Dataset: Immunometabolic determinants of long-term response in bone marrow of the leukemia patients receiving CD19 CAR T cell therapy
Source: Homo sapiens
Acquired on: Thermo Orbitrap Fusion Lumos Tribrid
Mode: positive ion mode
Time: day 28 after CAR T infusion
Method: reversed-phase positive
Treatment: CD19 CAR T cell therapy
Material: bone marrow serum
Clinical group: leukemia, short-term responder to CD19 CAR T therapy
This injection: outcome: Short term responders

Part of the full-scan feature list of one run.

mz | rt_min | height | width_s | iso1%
763.5651 | 7.14 | 1.2e6 | 2 | -
763.6983 | 7.14 | 1.1e6 | 2 | -
880.8036 | 7.14 | 9.1e5 | 4 | -
880.9595 | 7.14 | 9.1e5 | 2 | -
881.0360 | 7.14 | 8.3e5 | 2 | -
817.8910 | 7.14 | 7.6e5 | 2 | -
818.1772 | 7.14 | 7.5e5 | 3 | -
880.8813 | 7.14 | 7.5e5 | 2 | -
881.1133 | 7.14 | 7.4e5 | 2 | -
715.9064 | 7.14 | 6.7e5 | 2 | -
818.2485 | 7.14 | 5.8e5 | 3 | -
227.0759 | 7.15 | 1.8e6 | 2 | -
178.2876 | 7.15 | 1.1e6 | 3 | -
817.9624 | 7.15 | 9.9e5 | 5 | -
301.1185 | 7.15 | 8.8e5 | 5 | -
763.4980 | 7.15 | 7.7e5 | 3 | -
228.2321 | 7.15 | 7.0e5 | 2 | -
218.2116 | 7.16 | 1.4e6 | 2 | -
504.2075 | 7.16 | 6.7e5 | 2 | -
530.1493 | 7.18 | 2.0e6 | 6 | 23
474.3271 | 7.19 | 1.0e6 | 5 | 21
514.1541 | 7.19 | 5.7e5 | 2 | -
575.1790 | 7.21 | 6.3e5 | 3 | -
638.7252 | 7.22 | 3.9e6 | 2 | 61
646.2078 | 7.22 | 2.2e6 | 2 | 97
650.7154 | 7.22 | 2.1e6 | 2 | 80
824.3934 | 7.22 | 1.5e6 | 3 | -
1260.4754 | 7.22 | 1.2e6 | 3 | 68
630.7376 | 7.22 | 1.1e6 | 3 | 76
1255.5206 | 7.22 | 8.3e5 | 3 | 73
254.0594 | 7.22 | 7.6e5 | 7 | -
721.3454 | 7.22 | 6.7e5 | 3 | -
1073.4182 | 7.22 | 6.6e5 | 2 | -
641.7335 | 7.22 | 6.5e5 | 2 | -
887.8076 | 7.23 | 1.6e6 | 2 | -
824.1792 | 7.23 | 1.5e6 | 2 | -
769.4338 | 7.23 | 1.4e6 | 3 | -
887.5762 | 7.23 | 1.3e6 | 3 | -
824.1066 | 7.23 | 1.3e6 | 4 | -
769.3001 | 7.23 | 1.3e6 | 2 | -
769.3677 | 7.23 | 1.2e6 | 3 | -
887.7306 | 7.23 | 1.2e6 | 2 | -
887.6534 | 7.23 | 1.1e6 | 3 | -
824.3222 | 7.23 | 1.0e6 | 3 | -
824.4652 | 7.23 | 9.4e5 | 4 | -
887.4216 | 7.23 | 8.9e5 | 4 | -
887.5001 | 7.23 | 8.8e5 | 4 | -
721.4078 | 7.23 | 8.7e5 | 2 | -
961.5395 | 7.23 | 8.2e5 | 2 | -
824.0343 | 7.23 | 8.0e5 | 2 | 110
769.1669 | 7.23 | 7.3e5 | 2 | 154
721.4707 | 7.23 | 6.9e5 | 3 | -
721.2187 | 7.23 | 6.1e5 | 2 | -
824.2507 | 7.24 | 1.7e6 | 3 | -
769.2338 | 7.24 | 9.0e5 | 4 | 87
961.4572 | 7.24 | 8.6e5 | 5 | -
887.8862 | 7.24 | 7.0e5 | 2 | -
330.2276 | 7.24 | 6.8e5 | 3 | -
769.6346 | 7.24 | 6.4e5 | 3 | -
113.9636 | 7.25 | 1.8e6 | 37 | -
144.1747 | 7.25 | 1.2e6 | 3 | -
130.1590 | 7.25 | 8.5e5 | 3 | -
123.0403 | 7.25 | 7.2e5 | 47 | -
302.1964 | 7.25 | 6.8e5 | 3 | -
234.2066 | 7.26 | 1.0e6 | 3 | -
274.1650 | 7.26 | 8.0e5 | 4 | -
518.3533 | 7.26 | 6.7e5 | 4 | -
524.1586 | 7.27 | 3.2e6 | 2 | 27
279.1204 | 7.27 | 5.8e5 | 4 | -
570.1463 | 7.28 | 4.4e6 | 2 | 28
146.0601 | 7.29 | 1.1e6 | 3 | -
556.1307 | 7.33 | 1.8e6 | 2 | -
127.0353 | 7.34 | 2.3e6 | 2 | -
225.0603 | 7.34 | 2.0e6 | 2 | -
310.2015 | 7.37 | 1.3e6 | 5 | -
309.0219 | 7.37 | 8.2e5 | 5 | -
185.1149 | 7.39 | 4.0e6 | 3 | -
300.2171 | 7.39 | 1.4e6 | 2 | -
107.0702 | 7.39 | 1.2e6 | 3 | -
130.0651 | 7.42 | 2.1e6 | 2 | -
176.0707 | 7.42 | 2.1e6 | 3 | -
444.3168 | 7.42 | 8.8e5 | 6 | -
217.1048 | 7.42 | 5.8e5 | 7 | -
167.0128 | 7.44 | 5.7e5 | 8 | -
488.3429 | 7.46 | 9.8e5 | 6 | -
882.4108 | 7.46 | 8.3e5 | 3 | -
424.0796 | 7.47 | 2.0e6 | 3 | -
153.0910 | 7.48 | 7.1e5 | 3 | -
532.3692 | 7.50 | 8.0e5 | 5 | -
1104.8597 | 7.51 | 1.8e6 | 2 | -
1104.7480 | 7.51 | 1.6e6 | 5 | -
1242.3436 | 7.51 | 1.1e6 | 5 | 188
603.5085 | 7.51 | 9.7e5 | 5 | -
825.0668 | 7.51 | 7.8e5 | 2 | -
804.6836 | 7.52 | 4.3e6 | 4 | -
715.7206 | 7.52 | 4.2e6 | 4 | -
1105.7589 | 7.52 | 4.0e6 | 3 | 113
1242.5906 | 7.52 | 2.5e6 | 2 | -
1072.9098 | 7.52 | 2.4e6 | 3 | -
805.5603 | 7.52 | 2.1e6 | 3 | -
1242.7147 | 7.52 | 2.1e6 | 3 | -
715.3867 | 7.52 | 1.9e6 | 4 | -
1104.6372 | 7.52 | 1.7e6 | 2 | -
1073.2437 | 7.52 | 1.7e6 | 4 | -
755.7370 | 7.52 | 1.5e6 | 5 | -
971.2308 | 7.52 | 1.5e6 | 4 | -
804.5580 | 7.52 | 1.4e6 | 3 | -
850.3281 | 7.52 | 1.4e6 | 3 | -
644.1489 | 7.52 | 1.4e6 | 4 | -
1242.4626 | 7.52 | 1.4e6 | 2 | 117
128.9507 | 7.52 | 1.3e6 | 28 | -
755.9595 | 7.52 | 1.2e6 | 5 | -
919.3516 | 7.52 | 9.9e5 | 3 | -
829.3209 | 7.53 | 4.6e6 | 4 | -
715.6095 | 7.53 | 4.6e6 | 2 | -
920.2103 | 7.53 | 4.5e6 | 4 | -
919.4942 | 7.53 | 4.5e6 | 4 | 43
664.3600 | 7.53 | 4.3e6 | 4 | -
805.4355 | 7.53 | 4.1e6 | 3 | -
603.6913 | 7.53 | 3.6e6 | 2 | -
715.4977 | 7.53 | 3.6e6 | 4 | 90
603.8730 | 7.53 | 3.5e6 | 4 | -
737.2861 | 7.53 | 3.3e6 | 4 | 67
664.4603 | 7.53 | 2.9e6 | 3 | -
603.7817 | 7.53 | 2.9e6 | 5 | -
947.6504 | 7.53 | 2.9e6 | 4 | -
920.3537 | 7.53 | 2.8e6 | 3 | -
603.9643 | 7.53 | 2.7e6 | 4 | -
1105.5920 | 7.53 | 2.7e6 | 3 | 182
644.2494 | 7.53 | 2.4e6 | 3 | -
663.6581 | 7.53 | 2.1e6 | 3 | -
715.9435 | 7.53 | 2.0e6 | 4 | -
850.0785 | 7.53 | 1.9e6 | 4 | -
1326.9078 | 7.53 | 1.6e6 | 3 | -
716.0543 | 7.53 | 1.5e6 | 3 | -
971.0871 | 7.53 | 1.3e6 | 4 | -
1327.1075 | 7.53 | 1.2e6 | 2 | -
971.3737 | 7.53 | 1.1e6 | 4 | -
755.5138 | 7.53 | 9.9e5 | 3 | 144
1326.7084 | 7.53 | 9.0e5 | 3 | -
849.7022 | 7.53 | 8.5e5 | 4 | 153
603.5999 | 7.54 | 5.2e6 | 3 | -
1096.5363 | 7.54 | 5.0e6 | 2 | -
1048.2818 | 7.54 | 3.4e6 | 3 | -
1096.2852 | 7.54 | 3.2e6 | 2 | 113
1096.1602 | 7.54 | 2.1e6 | 3 | 50
974.5881 | 7.54 | 2.0e6 | 3 | 121
332.2432 | 7.54 | 1.9e6 | 2 | -
943.0560 | 7.54 | 1.7e6 | 4 | -
1253.4702 | 7.54 | 1.5e6 | 3 | -
1072.7422 | 7.54 | 1.5e6 | 4 | 142
604.0555 | 7.54 | 1.4e6 | 2 | -
825.3169 | 7.54 | 1.2e6 | 3 | -
971.6608 | 7.54 | 6.5e5 | 4 | -
1096.6617 | 7.55 | 5.2e6 | 2 | -
1347.2155 | 7.55 | 4.5e6 | 3 | -
1096.4109 | 7.55 | 4.3e6 | 3 | -
1178.0636 | 7.55 | 3.9e6 | 3 | -
1252.8997 | 7.55 | 3.0e6 | 2 | -
1346.3579 | 7.55 | 2.7e6 | 3 | 124
542.1496 | 7.55 | 2.7e6 | 2 | -
1253.0379 | 7.55 | 2.6e6 | 2 | -
975.0342 | 7.55 | 2.5e6 | 2 | -
1047.2807 | 7.55 | 2.4e6 | 2 | -
942.8538 | 7.55 | 2.3e6 | 3 | -
1252.7541 | 7.55 | 2.2e6 | 2 | -
338.0605 | 7.55 | 2.1e6 | 2 | -
942.9535 | 7.55 | 1.7e6 | 3 | -
1235.0819 | 7.55 | 1.2e6 | 3 | -
576.3955 | 7.55 | 9.2e5 | 4 | -
972.1634 | 7.56 | 5.3e6 | 2 | -
1079.6244 | 7.56 | 4.2e6 | 2 | -
972.2626 | 7.56 | 3.6e6 | 2 | -
178.2865 | 7.56 | 3.1e6 | 5 | -
1220.8189 | 7.56 | 1.9e6 | 2 | -
943.1541 | 7.56 | 1.8e6 | 3 | -
1220.1990 | 7.56 | 1.8e6 | 2 | -
1235.3319 | 7.56 | 1.7e6 | 3 | -
974.4757 | 7.56 | 1.7e6 | 2 | 165
1098.0773 | 7.56 | 1.3e6 | 3 | -
1217.6977 | 7.56 | 1.1e6 | 2 | -
942.7523 | 7.56 | 1.1e6 | 3 | 140
1221.3172 | 7.56 | 9.6e5 | 4 | -
1234.9560 | 7.56 | 8.8e5 | 4 | -
1205.9470 | 7.57 | 5.1e6 | 2 | -
178.2894 | 7.57 | 5.1e6 | 3 | -
972.0631 | 7.57 | 4.3e6 | 2 | 94
972.3635 | 7.57 | 4.0e6 | 3 | -
971.9619 | 7.57 | 3.4e6 | 2 | 98
1206.0731 | 7.57 | 2.9e6 | 3 | -
1205.8209 | 7.57 | 2.8e6 | 2 | 138
1387.7974 | 7.57 | 2.7e6 | 2 | -
1214.3235 | 7.57 | 2.4e6 | 3 | -
1219.9491 | 7.57 | 2.3e6 | 3 | -
1205.6947 | 7.57 | 2.3e6 | 2 | 225
1072.0656 | 7.57 | 1.9e6 | 2 | -
1235.2066 | 7.57 | 1.9e6 | 3 | -
1220.0758 | 7.57 | 1.8e6 | 3 | 81
134.9945 | 7.57 | 1.8e6 | 2 | -
1206.4492 | 7.57 | 1.7e6 | 2 | -
1221.6898 | 7.57 | 1.7e6 | 2 | -
135.0084 | 7.57 | 1.7e6 | 2 | -
1220.4471 | 7.57 | 1.4e6 | 3 | 76
1378.5070 | 7.57 | 1.3e6 | 2 | -
972.6646 | 7.57 | 1.3e6 | 2 | -
1378.0778 | 7.57 | 1.3e6 | 3 | -
1072.1765 | 7.57 | 1.3e6 | 2 | -
1378.3661 | 7.57 | 1.3e6 | 2 | -
1209.3208 | 7.57 | 1.2e6 | 2 | -
1212.8248 | 7.57 | 1.1e6 | 3 | -
883.7856 | 7.57 | 1.1e6 | 3 | -
1071.9549 | 7.58 | 1.5e6 | 3 | 115
195.1380 | 7.59 | 7.6e5 | 15 | -
311.1652 | 7.60 | 8.1e5 | 24 | -
130.0079 | 7.61 | 6.6e5 | 15 | -
217.1048 | 7.62 | 8.1e5 | 15 | -
145.0352 | 7.63 | 1.2e6 | 54 | -
295.1520 | 7.63 | 7.0e5 | 8 | -
143.0396 | 7.63 | 6.9e5 | 16 | -
236.1840 | 7.63 | 6.7e5 | 15 | -
302.2329 | 7.65 | 9.0e5 | 2 | -
126.0587 | 7.66 | 2.1e6 | 3 | -
143.0615 | 7.66 | 8.7e5 | 2 | -
125.0509 | 7.67 | 3.7e6 | 3 | -
139.9879 | 7.67 | 1.0e6 | 27 | -
458.3325 | 7.67 | 8.8e5 | 7 | -
1198.0945 | 7.67 | 8.1e5 | 3 | -
123.0403 | 7.67 | 6.9e5 | 15 | -
167.0128 | 7.67 | 6.6e5 | 15 | -
186.2217 | 7.67 | 6.6e5 | 11 | -
265.1629 | 7.67 | 5.8e5 | 14 | -
186.9563 | 7.68 | 1.8e6 | 85 | -
278.1387 | 7.68 | 8.1e5 | 5 | -
542.1494 | 7.68 | 7.3e5 | 3 | -
102.0338 | 7.68 | 6.3e5 | 16 | -
137.0961 | 7.68 | 5.7e5 | 14 | -
1106.1526 | 7.69 | 1.3e6 | 2 | -
271.1725 | 7.69 | 1.1e6 | 26 | -
1184.3405 | 7.69 | 8.2e5 | 4 | -
967.8835 | 7.70 | 1.7e6 | 3 | -
967.7597 | 7.70 | 1.3e6 | 2 | -
1106.0076 | 7.70 | 1.3e6 | 2 | -
968.0089 | 7.70 | 1.3e6 | 3 | -
1105.8656 | 7.70 | 1.2e6 | 2 | -
967.6330 | 7.70 | 1.0e6 | 3 | 151
1106.4369 | 7.70 | 8.7e5 | 3 | -
968.3852 | 7.70 | 8.4e5 | 3 | -
115.9640 | 7.70 | 6.4e5 | 14 | -
951.7519 | 7.71 | 1.3e6 | 2 | -
1087.5707 | 7.71 | 1.3e6 | 3 | -
269.1568 | 7.71 | 1.2e6 | 23 | -
952.0013 | 7.71 | 1.2e6 | 3 | -
951.8772 | 7.71 | 1.2e6 | 3 | -
502.3587 | 7.71 | 1.1e6 | 6 | -
1087.7130 | 7.71 | 1.1e6 | 3 | -
1105.7231 | 7.71 | 9.6e5 | 2 | -
1087.8575 | 7.71 | 8.9e5 | 4 | -
952.1259 | 7.71 | 6.9e5 | 3 | -
530.1495 | 7.72 | 2.1e6 | 3 | -
558.1442 | 7.72 | 1.7e6 | 2 | -
1220.6019 | 7.72 | 1.6e6 | 3 | -
1395.1139 | 7.72 | 1.4e6 | 2 | -
1220.7268 | 7.72 | 1.3e6 | 5 | -
1220.8520 | 7.72 | 1.3e6 | 3 | -
122.0964 | 7.72 | 6.2e5 | 14 | -
1220.4746 | 7.73 | 1.3e6 | 3 | -
318.1914 | 7.73 | 1.1e6 | 8 | -
1394.9652 | 7.73 | 6.8e5 | 2 | -
1048.1008 | 7.75 | 1.4e6 | 3 | -
546.3851 | 7.75 | 1.1e6 | 7 | -
1048.2110 | 7.75 | 8.3e5 | 5 | -
1297.6421 | 7.76 | 2.0e6 | 4 | -
111.0202 | 7.76 | 1.5e6 | 28 | -
1135.4402 | 7.76 | 1.2e6 | 3 | -
1276.7756 | 7.76 | 1.2e6 | 3 | -
1117.3075 | 7.76 | 1.1e6 | 3 | -
1277.0627 | 7.76 | 1.1e6 | 4 | -
1047.8811 | 7.76 | 1.0e6 | 2 | -
112.0179 | 7.76 | 6.7e5 | 15 | -
1272.2025 | 7.77 | 1.6e6 | 3 | -
1122.0461 | 7.77 | 1.2e6 | 3 | -
1111.8090 | 7.77 | 1.2e6 | 3 | -
1297.9283 | 7.77 | 1.2e6 | 2 | -
1486.0694 | 7.77 | 1.0e6 | 2 | -
1135.5635 | 7.77 | 1.0e6 | 3 | -
1279.7688 | 7.77 | 8.5e5 | 3 | -
1277.3486 | 7.77 | 7.0e5 | 3 | -
1486.4047 | 7.77 | 4.7e6 | 3 | 153
1486.2377 | 7.77 | 2.9e6 | 2 | 229
1282.1937 | 7.77 | 2.4e6 | 2 | -
1121.9196 | 7.77 | 1.9e6 | 2 | -
1273.7772 | 7.77 | 1.8e6 | 3 | -
1268.4918 | 7.77 | 1.5e6 | 3 | -
1114.6790 | 7.77 | 1.4e6 | 2 | -
1272.0604 | 7.77 | 1.4e6 | 2 | -
1120.1776 | 7.77 | 1.4e6 | 3 | 67
141.6100 | 7.77 | 1.4e6 | 2 | -
1282.0511 | 7.77 | 1.4e6 | 2 | -
1120.3045 | 7.77 | 1.3e6 | 3 | -
141.6259 | 7.77 | 1.3e6 | 2 | -
141.5941 | 7.77 | 1.2e6 | 2 | -
1121.7920 | 7.77 | 1.2e6 | 2 | 81
1280.3456 | 7.77 | 1.1e6 | 2 | -
141.5782 | 7.77 | 9.8e5 | 2 | -
1281.7641 | 7.77 | 9.7e5 | 3 | -
1282.3364 | 7.77 | 8.6e5 | 3 | -
255.1775 | 7.78 | 9.5e5 | 16 | -
1279.9162 | 7.78 | 9.5e5 | 3 | 100
1272.4891 | 7.78 | 6.6e5 | 3 | -
363.2168 | 7.79 | 3.6e6 | 2 | -
590.4112 | 7.79 | 1.1e6 | 6 | -
1120.8008 | 7.79 | 7.4e5 | 3 | -
323.1468 | 7.79 | 7.4e5 | 7 | -
1026.2643 | 7.80 | 4.5e6 | 3 | 78
1173.4451 | 7.80 | 4.5e6 | 2 | -
1173.3019 | 7.80 | 4.4e6 | 3 | -
1026.1390 | 7.80 | 2.8e6 | 3 | 182
1172.4421 | 7.80 | 2.6e6 | 2 | -
1367.8430 | 7.80 | 1.6e6 | 2 | 155
634.4375 | 7.80 | 7.6e5 | 3 | -
1026.3894 | 7.81 | 5.4e6 | 2 | -
1026.5145 | 7.81 | 4.9e6 | 3 | -
314.2329 | 7.81 | 1.8e6 | 2 | -
1368.0156 | 7.81 | 1.7e6 | 2 | 182
1026.8901 | 7.81 | 1.7e6 | 2 | -
1027.0166 | 7.81 | 1.1e6 | 2 | -
257.1932 | 7.81 | 8.8e5 | 11 | -
253.1619 | 7.81 | 6.0e5 | 15 | -
246.2429 | 7.82 | 4.7e6 | 2 | -
523.3590 | 7.82 | 1.0e6 | 11 | -
1111.6858 | 7.82 | 6.6e5 | 3 | -
981.9480 | 7.83 | 5.4e6 | 2 | -
1079.4290 | 7.83 | 3.7e6 | 2 | -
883.5525 | 7.83 | 3.2e6 | 3 | -
1261.9295 | 7.83 | 3.2e6 | 5 | -
1104.8128 | 7.83 | 3.1e6 | 2 | -
1262.0732 | 7.83 | 2.7e6 | 2 | -
1261.7870 | 7.83 | 2.6e6 | 2 | -
959.6023 | 7.84 | 2.6e6 | 2 | -
1109.6886 | 7.86 | 5.2e6 | 5 | -
998.0595 | 7.86 | 5.0e6 | 4 | -
1267.7872 | 7.86 | 4.9e6 | 3 | -
1267.6418 | 7.86 | 4.9e6 | 6 | -
986.6132 | 7.86 | 4.5e6 | 2 | -
997.5052 | 7.86 | 4.5e6 | 5 | 168
883.7531 | 7.86 | 2.8e6 | 4 | -
1249.4909 | 7.87 | 4.7e6 | 5 | -
972.0522 | 7.87 | 4.1e6 | 3 | -
981.2793 | 7.87 | 3.6e6 | 6 | -
882.3523 | 7.88 | 5.5e6 | 3 | -
1122.0651 | 7.88 | 4.6e6 | 5 | 189
964.3830 | 7.88 | 4.1e6 | 3 | -
1112.1806 | 7.89 | 5.5e6 | 2 | -
981.5022 | 7.89 | 5.1e6 | 7 | -
1106.6836 | 7.89 | 4.9e6 | 3 | 147
869.0449 | 7.89 | 4.9e6 | 6 | -
1122.9438 | 7.89 | 4.8e6 | 2 | -
1267.2073 | 7.89 | 4.8e6 | 6 | -
122.4788 | 7.89 | 4.7e6 | 2 | -
122.4510 | 7.89 | 4.7e6 | 2 | -
122.4649 | 7.89 | 4.7e6 | 3 | -
1091.1811 | 7.89 | 4.6e6 | 3 | -
1107.8127 | 7.89 | 4.2e6 | 3 | 108
1447.4047 | 7.89 | 3.4e6 | 2 | 201
1092.6696 | 7.90 | 5.4e6 | 4 | 55
1468.7440 | 7.90 | 5.2e6 | 3 | 230
1469.9128 | 7.90 | 4.3e6 | 3 | -
1074.0514 | 7.90 | 3.4e6 | 3 | -
1088.3086 | 7.90 | 2.9e6 | 4 | -
1073.9252 | 7.91 | 5.5e6 | 3 | -
1118.3148 | 7.91 | 3.8e6 | 2 | -
139.9821 | 7.92 | 1.5e6 | 7 | -
962.8334 | 7.95 | 1.8e6 | 3 | -
190.9931 | 7.95 | 1.6e6 | 7 | -
195.1227 | 7.95 | 1.1e6 | 6 | -
1082.8117 | 7.96 | 5.3e6 | 3 | 80
1237.4989 | 7.96 | 3.9e6 | 3 | -
1237.7853 | 7.96 | 3.2e6 | 3 | -
962.7221 | 7.96 | 2.6e6 | 3 | -
1083.4386 | 7.96 | 2.6e6 | 3 | -
1083.5600 | 7.96 | 2.2e6 | 5 | -
158.0028 | 7.96 | 9.6e5 | 6 | -
1219.3479 | 7.97 | 4.3e6 | 3 | -
1237.3563 | 7.97 | 4.1e6 | 3 | -
1237.6416 | 7.97 | 3.8e6 | 3 | -
1066.8049 | 7.97 | 3.7e6 | 3 | -
1066.6788 | 7.97 | 3.5e6 | 3 | 108
1237.9301 | 7.97 | 3.4e6 | 2 | -
235.1807 | 7.97 | 3.2e6 | 10 | -
1082.6867 | 7.97 | 2.8e6 | 3 | 187
1219.4913 | 7.97 | 2.5e6 | 3 | -
1219.6346 | 7.97 | 2.5e6 | 2 | -
1219.0610 | 7.97 | 2.4e6 | 3 | -
1238.0711 | 7.97 | 2.4e6 | 3 | -
948.6061 | 7.97 | 1.8e6 | 3 | -
948.7178 | 7.97 | 1.7e6 | 3 | -
1219.7779 | 7.97 | 1.6e6 | 2 | -
962.6133 | 7.97 | 1.2e6 | 3 | 215
269.1568 | 7.97 | 1.1e6 | 6 | -
137.9873 | 7.97 | 8.4e5 | 5 | -
